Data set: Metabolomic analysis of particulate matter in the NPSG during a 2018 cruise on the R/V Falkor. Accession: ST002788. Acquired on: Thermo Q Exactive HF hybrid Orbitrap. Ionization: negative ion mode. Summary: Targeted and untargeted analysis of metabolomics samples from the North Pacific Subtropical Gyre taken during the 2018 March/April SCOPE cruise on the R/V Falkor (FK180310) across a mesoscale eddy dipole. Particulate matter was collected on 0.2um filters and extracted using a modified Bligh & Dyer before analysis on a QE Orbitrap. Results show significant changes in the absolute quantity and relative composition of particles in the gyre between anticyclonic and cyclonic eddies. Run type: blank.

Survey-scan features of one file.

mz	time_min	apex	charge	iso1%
107.035	20.36	1.9e6	-	-
91.029	20.36	1.8e6	-	-
65.013	20.36	1.6e6	-	-
92.024	20.36	1.0e6	-	-
82.029	20.36	9.5e5	-	-
96.987	20.40	4.9e6	-	-
272.922	20.40	4.4e6	-	-
229.935	20.40	3.3e6	-	-
336.901	20.40	2.0e6	-	-
614.802	20.40	1.1e6	-	-
356.904	20.40	1.0e6	-	-
484.851	20.42	4.1e6	-	-
122.966	20.43	4.4e7	-	-
268.925	20.43	3.1e7	-	-
441.864	20.43	2.3e6	-	-
107.035	20.43	2.1e6	-	-
739.761	20.43	1.1e6	-	-
866.716	20.43	9.2e5	-	-
826.731	20.43	9.1e5	-	-
188.939	20.45	5.3e7	1	3
206.949	20.45	8.5e6	-	-
580.313	20.45	2.1e6	-	-
228.932	20.46	1.2e8	-	-
401.871	20.46	7.3e6	1	33
100.000	20.46	1.3e6	-	-
294.904	20.48	9.8e7	1	4
378.886	20.48	1.2e6	-	-
166.957	20.49	1.5e7	-	-
789.405	20.49	2.2e6	-	-
767.414	20.49	2.0e6	-	-
738.758	20.51	8.8e6	-	-
580.813	20.51	1.1e6	-	-
655.288	20.52	1.0e6	-	-
440.861	20.54	4.5e7	-	-
612.797	20.54	4.1e7	-	-
824.726	20.54	2.2e7	1	10
791.740	20.54	5.5e6	1	13
654.788	20.54	5.1e6	-	-
526.829	20.54	4.9e6	-	-
60.008	20.54	2.8e6	-	-
